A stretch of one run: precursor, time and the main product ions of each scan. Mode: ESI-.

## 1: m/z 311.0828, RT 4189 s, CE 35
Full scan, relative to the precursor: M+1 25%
119.090 30
171.125 36
183.041 686
184.142 170
196.962 76
214.938 43
223.193 36
226.181 80
263.224 53
271.128 106
283.199 94
291.244 160
293.320 999
295.009 78

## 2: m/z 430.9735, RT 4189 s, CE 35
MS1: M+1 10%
168.996 645
281.114 478
301.146 263
315.327 211
320.076 125
334.380 125
346.710 167
368.351 169
375.024 177
384.231 282
386.143 244
387.080 301
402.941 372
413.092 999

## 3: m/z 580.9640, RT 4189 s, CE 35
295.243 280
326.700 550
381.232 685
446.129 287
450.844 353
483.999 626
485.334 566
501.172 425
534.286 247
536.599 473
537.229 491
544.256 385
562.212 582
563.280 999

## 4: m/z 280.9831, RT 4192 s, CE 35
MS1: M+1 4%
119.022 62
178.882 30
187.241 32
213.240 46
223.081 59
225.011 29
232.845 29
235.068 116
237.074 623
247.161 25
263.191 634
263.793 29
265.204 999
266.218 30

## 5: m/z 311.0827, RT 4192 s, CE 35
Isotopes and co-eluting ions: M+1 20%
152.077 54
157.108 86
171.044 59
183.083 551
184.191 93
197.078 52
197.982 62
209.009 49
247.251 155
263.214 61
267.232 426
291.264 121
293.149 999
295.246 129

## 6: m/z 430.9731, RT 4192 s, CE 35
168.917 950
281.047 974
303.333 135
315.214 225
354.652 206
363.109 294
371.122 377
384.474 478
385.376 559
387.119 555
388.458 260
394.392 200
412.319 999
413.223 550

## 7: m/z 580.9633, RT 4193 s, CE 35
281.147 785
331.058 999
381.040 665
479.302 461
492.664 398
507.452 561
527.887 762
534.652 955
536.234 499
537.154 534
544.279 804
545.466 395
552.806 659
561.183 719

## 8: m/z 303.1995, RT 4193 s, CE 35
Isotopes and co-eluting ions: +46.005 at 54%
259.284 12
285.308 999
287.154 16

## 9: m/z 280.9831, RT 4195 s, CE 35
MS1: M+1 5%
123.996 40
157.153 53
165.159 30
165.893 40
192.821 67
219.151 48
235.031 138
237.067 972
249.310 30
253.071 72
261.130 49
263.084 949
265.129 999
275.073 67

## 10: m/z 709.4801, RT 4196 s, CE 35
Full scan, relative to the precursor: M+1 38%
279.303 999
379.030 27
430.349 29
447.368 124
448.355 66
456.236 29
614.373 63
646.851 36
664.264 96
665.002 26
668.269 37
686.637 101
691.414 82
692.535 59

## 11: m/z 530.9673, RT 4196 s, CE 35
219.118 230
269.005 390
281.133 999
331.102 649
396.990 327
434.424 279
460.823 243
469.500 457
471.536 454
484.351 224
487.283 342
494.537 719
497.399 265
512.329 639

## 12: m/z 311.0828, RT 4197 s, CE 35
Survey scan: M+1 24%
171.129 268
182.952 662
184.120 99
185.170 47
197.131 40
209.154 63
217.204 50
226.021 46
239.995 60
247.287 206
254.103 79
267.051 88
293.219 999
294.224 315

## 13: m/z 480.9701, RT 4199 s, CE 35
168.880 436
245.058 346
269.037 303
280.946 887
331.017 764
331.962 231
373.313 204
419.450 205
435.024 999
436.225 443
445.031 480
461.032 251
462.537 393
463.560 710

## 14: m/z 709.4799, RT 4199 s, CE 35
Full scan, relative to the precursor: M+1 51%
279.306 999
280.338 603
447.289 192
448.418 180
573.781 37
589.975 38
626.039 94
646.134 94
648.034 45
665.549 62
666.487 76
678.786 91
689.942 81
691.247 47

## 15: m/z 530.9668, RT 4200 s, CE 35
169.222 170
218.988 172
281.006 526
287.184 245
331.096 473
387.341 152
390.865 200
429.147 190
434.231 999
463.156 156
487.278 142
494.163 233
511.125 266
512.338 606

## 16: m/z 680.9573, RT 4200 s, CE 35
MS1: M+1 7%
281.053 250
349.768 303
411.365 369
430.980 338
469.545 397
480.815 695
531.488 237
535.666 404
564.397 516
621.065 283
637.423 999
641.218 281
658.223 262
663.212 432

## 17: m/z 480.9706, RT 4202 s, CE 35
168.951 873
244.895 357
251.074 369
280.994 468
331.048 884
348.161 285
369.261 311
419.148 719
435.392 884
437.208 440
445.068 999
453.040 354
461.114 497
463.444 311

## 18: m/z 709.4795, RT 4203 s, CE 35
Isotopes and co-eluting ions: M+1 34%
263.137 22
279.299 999
280.260 242
447.237 94
514.399 23
619.697 34
642.355 29
663.597 53
666.822 23
674.375 20
690.534 43
691.854 25
693.182 28
694.918 19

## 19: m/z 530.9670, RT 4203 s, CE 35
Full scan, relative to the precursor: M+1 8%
265.240 297
280.956 999
297.097 319
331.075 759
381.004 249
401.124 519
421.260 247
446.874 271
469.103 269
471.548 285
485.072 686
494.337 862
495.258 292
513.224 494

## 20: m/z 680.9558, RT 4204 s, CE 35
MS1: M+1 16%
219.260 349
249.249 292
331.071 259
369.349 805
431.091 646
445.290 248
461.106 999
481.147 768
600.512 593
622.218 279
634.418 445
635.363 884
637.413 857
641.117 300

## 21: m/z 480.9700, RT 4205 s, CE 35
153.020 155
205.124 305
205.944 157
281.029 873
288.265 247
331.163 999
401.344 174
417.403 152
419.332 417
437.317 252
443.454 151
461.088 185
462.188 317
463.290 615

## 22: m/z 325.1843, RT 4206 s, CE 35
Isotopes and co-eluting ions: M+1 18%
182.914 616
183.980 999
185.064 356
197.989 17
199.037 20
239.032 70
263.949 23
268.280 17
282.153 65
283.194 21
299.200 52
307.118 44
308.217 90
309.295 42

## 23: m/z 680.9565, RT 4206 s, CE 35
275.239 316
349.425 358
391.316 336
465.010 297
480.861 369
576.708 352
577.377 307
584.453 579
599.510 455
611.733 460
633.907 372
635.370 559
642.646 363
662.512 999

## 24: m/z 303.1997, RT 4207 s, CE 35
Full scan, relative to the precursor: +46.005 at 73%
259.174 17
285.198 999
287.143 24

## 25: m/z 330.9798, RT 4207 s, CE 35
201.203 30
213.105 60
217.155 19
227.184 19
234.898 71
240.994 25
242.942 26
257.233 29
271.207 22
273.159 28
286.748 61
310.963 18
312.386 239
313.291 999

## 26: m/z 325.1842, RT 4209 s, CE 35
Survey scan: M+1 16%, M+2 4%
169.920 27
182.939 690
183.999 999
184.984 245
186.013 116
254.018 29
261.300 105
262.288 57
268.788 47
281.322 53
282.233 40
283.251 65
307.203 38
308.196 99

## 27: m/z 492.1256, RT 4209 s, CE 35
159.054 16
185.129 16
228.755 16
240.986 16
293.078 69
313.254 22
415.329 30
429.220 34
445.309 373
446.417 206
454.151 322
454.860 19
456.219 999
474.184 60

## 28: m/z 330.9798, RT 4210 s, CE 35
205.208 29
234.978 72
250.872 50
267.191 17
268.138 22
271.297 19
277.278 14
284.940 149
287.196 27
289.262 16
300.150 21
312.199 59
313.341 999
314.124 25

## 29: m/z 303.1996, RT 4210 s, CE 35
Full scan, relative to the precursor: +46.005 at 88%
259.193 19
285.218 999
287.235 12

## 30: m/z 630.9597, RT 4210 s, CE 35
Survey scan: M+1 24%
331.049 337
377.213 309
426.740 262
431.014 535
446.384 488
549.523 233
563.066 242
567.241 448
569.802 999
571.248 480
573.453 525
611.186 609
612.018 422
613.216 817

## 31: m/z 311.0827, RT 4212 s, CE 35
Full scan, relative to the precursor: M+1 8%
168.893 57
171.223 156
183.101 692
184.014 153
198.149 151
211.036 110
247.274 134
253.037 163
264.242 50
265.195 100
267.064 416
270.922 75
292.725 190
293.327 999

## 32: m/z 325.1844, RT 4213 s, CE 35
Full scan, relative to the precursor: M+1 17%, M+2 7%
170.089 58
183.011 667
184.011 999
184.958 231
186.122 75
198.980 73
254.189 21
261.292 125
268.278 24
281.740 112
307.334 39
308.278 128
309.228 67
310.364 75

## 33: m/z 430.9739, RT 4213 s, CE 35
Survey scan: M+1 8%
169.035 888
281.101 999
348.098 205
351.092 159
360.131 150
384.271 332
385.263 463
387.227 494
393.861 167
395.168 464
410.927 238
412.146 855
413.323 306
414.317 210

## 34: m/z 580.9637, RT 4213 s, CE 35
246.959 386
281.074 720
331.103 999
331.804 270
424.840 404
434.052 394
456.065 343
501.356 296
512.897 609
523.001 277
534.234 705
536.215 457
541.116 267
544.783 302

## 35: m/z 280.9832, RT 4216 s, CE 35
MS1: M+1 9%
109.124 18
125.081 24
167.125 41
205.044 61
206.903 24
209.090 78
233.201 34
237.105 999
239.080 106
261.193 27
263.193 605
265.159 969

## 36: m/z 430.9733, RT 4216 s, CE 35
169.133 410
261.106 204
281.052 573
343.275 162
353.287 393
356.380 330
385.257 340
386.277 199
386.985 399
394.204 235
395.472 151
412.297 363
413.263 999
414.389 248

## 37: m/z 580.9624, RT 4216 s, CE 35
281.126 188
330.878 569
352.228 204
438.856 275
446.412 484
484.204 296
506.164 391
521.203 196
535.881 206
537.250 237
544.804 326
553.453 196
561.036 382
563.219 999

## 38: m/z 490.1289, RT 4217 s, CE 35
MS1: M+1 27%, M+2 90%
283.152 21
416.068 17
443.713 36
444.409 83
446.264 28
454.247 999
462.051 13
471.473 11
472.469 20

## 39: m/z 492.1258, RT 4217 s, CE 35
292.921 27
349.704 29
350.337 43
355.855 15
443.010 27
443.903 18
445.302 205
446.410 161
453.241 44
454.113 340
456.186 999
473.524 18
474.338 52
475.037 22

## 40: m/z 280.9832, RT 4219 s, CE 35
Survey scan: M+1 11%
151.045 22
162.878 32
193.221 105
205.047 23
209.140 64
212.823 33
223.213 27
237.247 586
238.119 61
239.211 68
261.160 43
263.191 701
265.031 999
275.216 23

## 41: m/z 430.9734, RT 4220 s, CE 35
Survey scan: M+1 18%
169.096 322
281.100 999
371.322 372
372.222 205
384.303 816
385.334 372
386.411 788
387.333 376
391.033 210
393.788 793
411.160 288
412.266 797
413.162 535
415.371 174

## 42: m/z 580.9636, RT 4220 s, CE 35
201.144 142
281.087 385
331.042 999
381.063 313
430.925 229
453.488 134
490.965 136
496.231 175
501.399 146
534.077 162
535.183 383
544.371 487
561.225 151
562.850 786

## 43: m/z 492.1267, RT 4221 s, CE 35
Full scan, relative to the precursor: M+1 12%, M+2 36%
293.298 21
295.012 18
359.310 15
403.316 29
427.196 16
432.371 14
445.379 403
446.468 239
447.115 41
454.146 734
454.834 57
456.206 999
474.325 69
475.224 19

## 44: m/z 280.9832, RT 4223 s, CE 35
93.124 16
128.956 57
139.040 16
174.987 138
197.138 155
206.757 16
208.904 61
212.988 18
219.081 132
224.268 34
235.224 33
237.265 607
263.156 999
265.093 751

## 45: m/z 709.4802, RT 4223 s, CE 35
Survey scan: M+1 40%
279.339 999
380.257 19
447.315 148
448.352 40
457.290 42
581.247 27
625.551 26
635.763 25
645.261 38
649.208 22
650.526 27
663.899 135
691.864 83
693.593 17

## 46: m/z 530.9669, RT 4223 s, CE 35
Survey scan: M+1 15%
185.078 270
218.977 443
281.021 999
331.080 642
380.902 298
483.388 312
484.153 296
485.055 438
485.820 247
487.350 331
491.020 223
494.214 441
495.344 240
513.156 980

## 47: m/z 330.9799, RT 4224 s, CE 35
135.044 26
147.061 28
194.141 23
241.190 19
271.191 80
273.320 54
284.895 34
287.172 78
289.205 26
290.899 48
297.337 32
303.039 27
311.167 22
313.144 999

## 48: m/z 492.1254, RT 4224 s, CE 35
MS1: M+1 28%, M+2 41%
201.067 20
292.946 16
342.919 28
395.298 15
432.409 17
433.454 21
434.461 19
445.330 195
446.341 148
454.297 567
456.200 999
473.334 40
474.088 47
476.762 15

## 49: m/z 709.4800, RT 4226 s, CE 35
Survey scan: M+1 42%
279.326 999
328.124 26
447.263 98
448.337 88
580.281 19
651.886 32
663.866 48
666.124 36
667.031 45
676.266 20
682.209 59
689.751 30
692.715 56
706.075 49

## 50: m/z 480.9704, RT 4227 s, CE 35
169.065 393
219.049 232
245.120 440
253.109 305
281.058 820
331.120 999
411.900 157
413.118 170
434.403 250
437.083 284
444.098 136
461.316 366
462.512 624
463.133 261

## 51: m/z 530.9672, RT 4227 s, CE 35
218.994 298
280.954 999
294.921 310
331.004 962
381.251 322
463.051 224
483.357 501
484.316 222
487.156 619
494.235 637
499.719 232
512.245 300
513.303 576
515.745 448

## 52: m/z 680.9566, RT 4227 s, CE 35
277.311 282
280.903 503
331.156 597
381.176 308
431.057 384
477.051 253
584.356 343
605.909 242
613.300 288
617.395 279
634.501 321
637.288 454
641.060 497
662.852 999

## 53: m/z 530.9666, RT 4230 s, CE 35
257.030 362
277.067 372
281.172 495
303.105 403
331.041 697
381.000 887
428.462 299
433.222 283
434.370 260
442.053 511
450.159 433
495.220 999
499.290 290
513.144 607

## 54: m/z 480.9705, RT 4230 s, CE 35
168.965 379
245.043 474
281.086 853
321.211 201
405.253 243
406.481 226
434.464 274
436.710 284
437.352 220
441.114 276
445.112 999
452.920 415
462.252 227
463.170 632

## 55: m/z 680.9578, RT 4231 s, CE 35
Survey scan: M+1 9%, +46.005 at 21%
319.236 495
331.150 382
350.069 389
381.160 999
545.244 434
547.316 553
575.731 373
603.783 360
606.308 348
624.839 525
634.534 556
636.335 374
660.862 467
661.788 457

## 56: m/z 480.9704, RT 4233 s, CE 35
219.064 206
245.091 361
253.314 169
281.006 999
317.271 137
331.096 641
401.248 155
434.913 149
437.297 290
439.068 148
444.273 277
445.145 601
462.424 291
477.321 163

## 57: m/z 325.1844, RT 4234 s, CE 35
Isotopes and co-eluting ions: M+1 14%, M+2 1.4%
182.954 683
183.976 999
185.083 362
186.043 87
198.180 55
199.200 49
240.151 39
261.318 163
262.211 61
305.837 49
307.096 107
308.160 53
309.227 34
311.190 32

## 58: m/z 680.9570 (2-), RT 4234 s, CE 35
218.980 528
331.164 455
431.202 243
480.879 712
538.437 628
545.017 341
567.271 351
585.439 340
606.064 650
612.796 406
634.097 594
651.516 371
661.005 246
662.344 999

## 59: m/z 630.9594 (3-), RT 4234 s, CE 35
281.175 891
301.256 468
318.989 566
331.196 882
381.119 406
404.375 473
429.415 349
454.445 429
543.384 557
550.909 412
565.213 435
586.203 596
587.081 447
610.930 999

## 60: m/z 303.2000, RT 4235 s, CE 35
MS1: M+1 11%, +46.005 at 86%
239.225 14
259.015 32
285.165 999
287.120 41

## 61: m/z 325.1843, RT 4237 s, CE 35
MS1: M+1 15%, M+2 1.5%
182.886 711
183.996 999
185.090 303
185.940 94
197.075 32
198.225 33
240.024 32
262.211 59
263.290 29
281.147 19
282.275 87
282.947 56
290.783 30
308.217 113

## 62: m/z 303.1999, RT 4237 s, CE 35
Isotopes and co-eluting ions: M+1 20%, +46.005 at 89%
256.994 10
283.045 13
285.299 999
287.191 20

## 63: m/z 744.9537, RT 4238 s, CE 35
255.222 115
277.268 28
412.992 39
497.178 29
507.305 645
508.307 999
509.581 74
575.078 32
680.997 523
686.877 45
699.306 118
700.639 27
725.137 47
726.612 68

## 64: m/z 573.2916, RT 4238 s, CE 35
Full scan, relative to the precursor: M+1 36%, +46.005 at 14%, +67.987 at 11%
186.956 344
261.220 169
318.063 77
329.218 219
403.377 999
417.280 409
431.246 486
459.706 98
485.308 68
527.263 166
529.071 208
553.171 81
555.228 357
559.227 74

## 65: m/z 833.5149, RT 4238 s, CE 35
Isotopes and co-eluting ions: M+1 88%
279.339 394
391.440 548
414.312 251
447.976 354
497.490 252
553.447 999
571.932 235
577.289 526
578.338 208
702.999 277
786.977 441
787.664 657
797.582 329
814.867 500

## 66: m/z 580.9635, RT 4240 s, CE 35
269.119 372
280.977 625
330.930 798
358.215 477
380.958 747
421.229 362
431.226 445
519.150 471
534.515 999
535.401 635
537.344 830
544.301 570
561.458 457
562.442 628

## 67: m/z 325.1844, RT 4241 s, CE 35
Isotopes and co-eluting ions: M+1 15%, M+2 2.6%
170.074 19
182.957 748
183.946 999
185.000 352
186.039 91
241.123 53
262.202 41
281.200 57
282.107 28
283.070 29
307.208 48
308.242 72
309.346 32
316.909 78

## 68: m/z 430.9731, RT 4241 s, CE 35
168.916 818
281.032 755
331.167 287
333.182 114
341.000 107
367.387 144
371.100 171
384.249 198
394.086 106
401.260 187
409.718 412
412.233 356
413.380 999
414.174 177

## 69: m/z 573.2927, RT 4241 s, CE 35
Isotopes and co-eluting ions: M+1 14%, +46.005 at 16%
187.181 173
225.093 150
261.138 198
329.213 205
403.287 999
417.470 420
431.297 309
511.245 126
519.331 165
527.241 553
528.881 322
529.519 119
537.810 121
554.913 200

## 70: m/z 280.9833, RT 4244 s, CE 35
142.123 15
149.129 37
195.032 55
213.238 20
223.158 41
223.930 18
226.237 15
237.130 665
245.207 111
252.186 15
261.227 117
263.016 573
263.950 45
265.072 999

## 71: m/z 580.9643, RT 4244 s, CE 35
268.953 382
281.198 229
307.115 282
331.018 377
380.848 565
428.331 284
504.257 320
534.669 313
535.360 305
537.363 380
545.462 320
548.206 225
562.348 585
563.408 999

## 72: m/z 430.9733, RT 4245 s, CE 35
168.989 359
281.074 999
315.314 289
324.107 266
384.026 471
385.338 360
386.294 503
387.188 412
394.087 298
395.082 367
410.069 391
411.022 405
412.673 575
413.316 568

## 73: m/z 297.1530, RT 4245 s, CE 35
113.065 42
153.180 39
183.057 882
184.092 999
197.083 181
233.137 485
235.200 85
237.016 103
238.937 72
240.254 35
251.224 96
253.235 683
279.238 303
281.106 308

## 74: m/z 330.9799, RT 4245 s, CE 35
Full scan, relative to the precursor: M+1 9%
151.093 31
201.148 28
211.153 27
217.074 52
243.245 38
259.206 30
270.340 37
285.175 58
286.219 58
287.205 101
310.181 27
311.360 113
313.293 999
315.337 48

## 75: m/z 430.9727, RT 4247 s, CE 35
169.044 885
187.204 310
281.125 720
343.247 143
345.118 184
373.213 160
385.102 999
387.407 256
394.168 132
395.196 151
411.259 351
412.250 395
413.344 721
414.266 311

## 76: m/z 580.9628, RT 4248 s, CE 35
169.087 639
221.965 315
281.138 631
307.127 339
319.193 320
330.985 999
380.917 600
411.490 409
496.501 341
504.391 366
517.833 375
545.606 391
562.369 651
563.270 401

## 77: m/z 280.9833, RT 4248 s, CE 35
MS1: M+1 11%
96.932 65
124.863 29
166.972 43
219.212 138
236.247 80
237.079 807
238.088 60
239.155 103
245.120 48
261.018 80
262.072 42
263.007 838
265.043 999
276.900 29

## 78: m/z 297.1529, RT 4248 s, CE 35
181.042 73
182.979 966
184.017 999
194.879 71
197.101 129
198.095 116
229.283 65
237.078 84
253.170 465
255.256 58
269.243 105
279.100 525
281.215 342
282.096 64

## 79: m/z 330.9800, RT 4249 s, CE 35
167.180 51
180.867 21
199.138 23
226.768 35
234.916 71
243.175 22
267.298 62
271.209 95
285.101 71
287.071 76
294.154 26
311.059 52
312.171 181
313.322 999

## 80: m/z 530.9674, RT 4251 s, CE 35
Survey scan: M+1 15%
281.177 593
331.041 999
381.180 315
384.231 265
410.205 479
429.378 199
434.071 202
440.020 448
484.470 194
485.136 634
486.254 227
493.070 568
494.270 370
512.251 363

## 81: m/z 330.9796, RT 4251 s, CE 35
235.027 29
251.098 42
257.193 31
269.170 83
273.254 67
285.011 49
286.715 45
295.049 68
297.231 67
302.297 29
311.101 93
312.256 108
313.329 999
315.295 56

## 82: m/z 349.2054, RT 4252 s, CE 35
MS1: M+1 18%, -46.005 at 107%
225.104 53
265.301 22
269.312 82
289.234 45
303.239 20
304.882 148
313.208 115
314.031 58
317.275 999
318.338 20
321.267 22
329.151 27
331.313 257
333.209 30

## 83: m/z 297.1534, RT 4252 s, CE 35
183.102 974
184.107 999
185.019 95
197.217 171
233.156 153
233.929 60
235.115 82
237.087 138
251.263 68
253.282 529
261.868 115
277.922 60
279.202 607
281.052 229

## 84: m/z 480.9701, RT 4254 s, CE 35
218.955 230
259.300 344
281.114 857
330.973 999
370.118 226
401.200 310
412.900 291
417.277 155
434.785 519
437.273 162
444.703 188
461.183 439
462.557 220
463.334 600

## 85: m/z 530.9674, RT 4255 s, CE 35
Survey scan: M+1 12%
168.942 376
219.060 442
268.936 693
281.073 722
331.157 999
381.038 336
386.211 490
434.349 528
441.093 490
442.411 424
471.079 575
485.217 988
486.325 309
512.730 922

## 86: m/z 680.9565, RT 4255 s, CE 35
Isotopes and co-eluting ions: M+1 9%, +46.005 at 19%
319.072 836
331.066 628
351.256 683
381.189 425
389.381 559
431.004 999
553.654 734
571.015 424
621.865 337
635.247 417
636.126 588
652.689 970
661.199 700
663.213 568

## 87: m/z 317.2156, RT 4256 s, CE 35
268.249 14
270.887 40
273.105 22
274.326 14
299.330 999
301.210 33

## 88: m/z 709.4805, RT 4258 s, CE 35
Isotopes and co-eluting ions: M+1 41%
279.213 999
280.299 549
428.958 54
447.309 87
448.516 181
608.589 50
613.830 70
619.545 80
642.492 50
646.719 77
664.070 58
665.726 78
687.145 49
692.134 105

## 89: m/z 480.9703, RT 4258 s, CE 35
168.997 999
219.074 251
245.055 169
259.141 260
281.059 983
331.130 660
377.366 143
435.016 144
437.301 558
438.176 152
445.208 160
447.271 181
462.205 754
463.296 158

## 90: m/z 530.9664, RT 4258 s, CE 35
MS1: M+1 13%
281.072 999
331.156 212
403.248 200
432.485 191
434.285 337
457.229 435
468.348 233
469.882 196
471.201 217
473.499 273
484.502 175
487.166 467
510.978 204
513.138 324

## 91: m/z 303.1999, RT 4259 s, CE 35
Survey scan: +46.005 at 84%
241.291 11
285.221 999
287.255 45

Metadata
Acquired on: LTQ-FT (Thermo Fisher Scientific)
Sample: blank or medium control
Data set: LC-MS analysis of parsley
